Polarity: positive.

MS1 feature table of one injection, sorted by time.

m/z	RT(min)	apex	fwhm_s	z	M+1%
1120.727	33.44	4.7e4	934	-	-
236.184	33.58	8.4e4	43	-	-
469.353	33.58	6.9e4	85	-	-
266.232	33.71	3.9e4	55	-	-
609.270	33.75	6.6e4	1634	-	-
235.180	33.78	4.0e5	49	-	-
230.248	33.88	2.4e5	12	-	-
464.421	33.88	6.1e4	12	-	-
230.246	33.88	5.4e4	10	-	-
230.244	33.88	4.0e4	8	-	-
352.251	34.04	1.1e5	10	-	-
236.184	34.04	8.0e4	16	-	-
380.032	34.24	1.6e5	90	1	16
235.180	34.63	4.2e5	49	-	-
236.184	34.93	8.7e4	35	-	-
469.353	35.00	6.9e4	71	-	-
266.232	35.00	4.5e4	22	-	-
1119.724	35.27	1.3e5	982	-	-
236.184	35.27	9.2e4	35	-	-
469.353	35.27	6.0e4	41	-	-
266.232	35.34	4.5e4	31	-	-
236.184	35.58	8.5e4	12	-	-
376.042	35.58	4.6e4	43	-	-
266.232	35.82	4.2e4	18	-	-
376.042	35.93	4.2e4	20	-	-
380.032	35.99	1.7e5	68	1	17
377.041	35.99	1.1e5	943	-	-
236.184	35.99	9.6e4	59	-	-
677.374	35.99	5.7e4	12	-	-
694.400	35.99	4.3e4	10	1	41
541.281	36.03	4.1e4	35	-	-
380.032	36.27	1.6e5	35	-	-
387.179	36.46	1.1e5	7	1	34
404.206	36.52	1.8e5	10	1	28
387.180	36.52	1.6e5	6	1	23
266.231	36.52	6.0e4	19	-	-
995.452	36.52	5.7e4	10	1	53
790.379	36.52	3.8e4	7	-	-
266.232	36.55	2.5e5	19	1	16
249.206	36.55	8.3e4	23	-	-
504.259	36.55	5.4e4	13	1	31
762.211	36.55	3.9e4	14	-	-
253.081	36.57	1.5e5	6	-	-
639.258	36.63	5.7e4	12	1	40
476.277	36.65	1.3e5	10	1	44
861.359	36.68	6.9e4	15	1	63
253.086	36.71	6.9e6	12	1	17
505.164	36.71	1.5e6	10	1	41
253.081	36.71	1.2e6	15	1	18
126.542	36.71	2.2e5	15	-	-
126.543	36.71	2.0e5	12	-	-
254.085	36.71	1.6e5	15	-	-
126.544	36.71	8.3e4	12	-	-
126.541	36.71	4.9e4	9	-	-
253.084	36.74	1.7e6	15	1	13
505.157	36.74	1.7e5	12	-	-
505.171	36.74	1.2e5	10	-	-
252.583	36.74	3.8e4	9	-	-
126.542	36.77	1.8e5	7	-	-
126.542	36.77	5.5e4	14	-	-
541.280	36.77	5.4e4	9	-	-
1495.844	36.77	3.8e4	22	-	-
518.320	36.88	7.5e4	15	-	-
235.180	36.91	4.3e5	145	-	-
1101.695	36.91	1.5e5	1928	-	-
810.899	36.91	5.2e4	156	-	-
518.323	36.99	3.0e5	10	1	18
266.232	37.05	5.3e4	28	-	-
381.035	37.08	4.3e4	9	-	-
476.277	37.23	2.3e5	11	1	36
476.271	37.23	3.9e4	9	1	21
469.353	37.28	6.4e4	111	-	-
518.324	37.58	8.2e5	11	1	20
235.180	37.67	4.5e5	25	1	22
378.039	37.67	5.2e4	492	-	-
266.232	37.67	4.6e4	110	-	-
540.946	37.70	9.4e4	488	-	-
376.042	37.70	5.0e4	122	-	-
377.041	37.76	1.0e5	152	-	-
469.353	37.83	6.9e4	17	-	-
235.180	38.03	4.2e5	16	1	20
541.281	38.06	3.8e4	66	-	-
236.184	38.20	9.2e4	44	-	-
235.176	38.20	6.9e4	18	-	-
378.039	38.30	5.0e4	54	-	-
235.180	38.33	4.2e5	32	1	22
376.042	38.79	4.6e4	52	-	-
469.353	38.86	6.8e4	189	1	45
478.292	38.90	6.0e4	12	1	45
235.180	39.13	4.4e5	24	1	21
378.039	39.16	4.8e4	20	-	-
520.339	39.29	1.0e5	12	1	32
379.038	39.39	8.0e4	500	-	-
266.232	39.45	3.8e4	54	-	-
378.039	39.52	5.1e4	9	1	19
478.292	39.55	1.4e5	11	1	37
235.180	39.58	4.6e5	27	1	19
541.281	39.74	3.9e4	41	-	-
235.180	39.78	4.5e5	33	-	-
520.339	39.94	3.2e5	13	1	26
